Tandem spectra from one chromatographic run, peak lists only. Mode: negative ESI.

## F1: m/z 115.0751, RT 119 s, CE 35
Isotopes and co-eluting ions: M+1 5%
[61.996, 10]|[70.998, 8]|[71.012, 13]|[115.075, 1000]

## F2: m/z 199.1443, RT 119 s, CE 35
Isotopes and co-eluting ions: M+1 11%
[181.133, 1000]|[199.145, 27]

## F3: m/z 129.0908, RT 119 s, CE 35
[58.992, 144]|[68.022, 19]|[68.994, 116]|[85.028, 35]|
[117.962, 23]|[129.091, 1000]

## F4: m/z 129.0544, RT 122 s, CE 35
[56.952, 65]|[58.992, 970]|[68.994, 1000]|[71.012, 56]|
[85.028, 84]|[129.054, 708]

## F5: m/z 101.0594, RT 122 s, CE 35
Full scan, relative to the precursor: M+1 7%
[57.033, 1000]|[59.012, 84]|[59.024, 30]|[59.049, 248]

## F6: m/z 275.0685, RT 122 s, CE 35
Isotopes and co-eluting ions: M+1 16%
[62.963, 1000]|[79.956, 172]|[80.973, 239]|[93.033, 640]|
[119.987, 22]|[151.015, 522]|[181.026, 138]|[275.068, 319]

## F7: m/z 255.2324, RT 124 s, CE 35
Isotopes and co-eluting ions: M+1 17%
[255.129, 9]|[255.188, 9]|[255.232, 1000]|[255.291, 6]|
[255.323, 5]

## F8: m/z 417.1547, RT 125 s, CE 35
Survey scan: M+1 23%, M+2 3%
[135.044, 1000]

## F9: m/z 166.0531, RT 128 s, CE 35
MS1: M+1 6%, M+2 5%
[79.956, 339]|[80.964, 31]|[122.023, 7]|[150.009, 10]|
[166.053, 1000]

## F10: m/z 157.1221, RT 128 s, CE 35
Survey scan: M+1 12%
[57.033, 8]|[59.013, 19]|[71.049, 7]|[83.049, 9]|
[85.065, 13]|[90.970, 6]|[95.049, 6]|[97.064, 12]|
[111.080, 13]|[113.060, 17]|[113.096, 48]|[139.075, 25]|
[157.122, 1000]

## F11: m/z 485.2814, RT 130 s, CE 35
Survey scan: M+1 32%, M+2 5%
[53.919, 11]|[53.921, 50]|[469.252, 7]|[485.281, 1000]

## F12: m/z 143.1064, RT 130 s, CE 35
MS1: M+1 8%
[124.849, 6]|[136.903, 6]|[143.106, 1000]

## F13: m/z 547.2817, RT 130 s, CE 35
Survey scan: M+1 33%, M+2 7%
[53.921, 47]|[485.281, 1000]

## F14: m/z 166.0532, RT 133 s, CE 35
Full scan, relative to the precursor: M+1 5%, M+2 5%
[68.994, 76]|[76.059, 58]|[81.952, 1000]|[81.960, 138]|
[105.074, 72]|[124.038, 147]|[150.008, 87]|[153.006, 507]

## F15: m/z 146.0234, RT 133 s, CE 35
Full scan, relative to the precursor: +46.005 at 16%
[61.987, 172]|[63.961, 319]|[69.033, 136]|[71.012, 233]|
[73.028, 1000]|[85.028, 164]|[87.007, 342]|[87.044, 596]|
[103.029, 719]|[103.037, 224]|[121.031, 516]|[131.016, 295]|
[133.995, 163]

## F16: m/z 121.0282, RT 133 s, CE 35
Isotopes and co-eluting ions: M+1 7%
[57.998, 7]|[60.947, 6]|[93.033, 54]|[108.020, 17]|
[121.028, 1000]

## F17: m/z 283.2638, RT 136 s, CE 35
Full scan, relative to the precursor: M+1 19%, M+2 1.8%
[135.044, 5]|[283.264, 1000]

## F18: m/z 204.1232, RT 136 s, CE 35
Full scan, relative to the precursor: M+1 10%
[71.049, 375]|[72.044, 109]|[74.060, 246]|[99.044, 147]|
[102.055, 916]|[116.049, 20]|[126.091, 77]|[129.054, 50]|
[130.049, 45]|[156.102, 52]|[160.040, 19]|[172.097, 21]|
[174.113, 23]|[204.123, 1000]

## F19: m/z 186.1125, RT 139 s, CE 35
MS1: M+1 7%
[97.064, 56]|[125.096, 1000]|[142.094, 23]|[142.122, 72]|
[168.102, 36]|[168.122, 26]|[186.112, 742]

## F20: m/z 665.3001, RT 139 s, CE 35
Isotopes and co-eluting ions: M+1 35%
[53.922, 48]|[485.281, 1000]

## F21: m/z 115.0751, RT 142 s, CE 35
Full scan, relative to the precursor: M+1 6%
[59.012, 10]|[63.035, 8]|[68.994, 11]|[71.012, 113]|
[71.049, 16]|[75.923, 8]|[85.882, 8]|[107.997, 9]|
[115.075, 1000]

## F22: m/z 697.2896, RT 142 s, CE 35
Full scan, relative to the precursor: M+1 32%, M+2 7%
[60.992, 1000]|[78.958, 26]|[297.125, 43]|[367.167, 31]

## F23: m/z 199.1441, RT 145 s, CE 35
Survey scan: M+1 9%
[128.995, 52]|[181.133, 1000]|[199.146, 27]

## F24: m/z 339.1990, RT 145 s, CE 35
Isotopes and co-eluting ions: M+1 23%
[62.963, 6]|[72.991, 7]|[183.011, 73]|[197.027, 6]|
[339.199, 1000]

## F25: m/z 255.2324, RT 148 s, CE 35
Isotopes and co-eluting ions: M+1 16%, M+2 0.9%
[255.113, 6]|[255.141, 6]|[255.232, 1000]|[255.338, 12]

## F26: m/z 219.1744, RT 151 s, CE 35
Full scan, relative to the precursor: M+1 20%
[87.007, 9]|[219.175, 1000]

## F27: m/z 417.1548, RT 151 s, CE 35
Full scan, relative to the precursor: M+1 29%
[135.044, 1000]

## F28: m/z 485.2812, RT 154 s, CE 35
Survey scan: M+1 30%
[53.919, 12]|[53.921, 49]|[485.281, 1000]

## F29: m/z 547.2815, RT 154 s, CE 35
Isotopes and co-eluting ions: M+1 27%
[53.921, 49]|[485.281, 1000]

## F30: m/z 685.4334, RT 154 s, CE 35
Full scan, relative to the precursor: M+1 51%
[53.921, 45]|[485.282, 1000]

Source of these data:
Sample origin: Mus musculus
Instrument: Thermo Q Exactive Orbitrap
Genotype: Akita diabetic dam
Material: fetal heart
Treatment: 13C-glucose infusion of dam for 3 hours
Health: diabetic pregnancy (hyperglycemic)
Time: embryonic day 10
Study: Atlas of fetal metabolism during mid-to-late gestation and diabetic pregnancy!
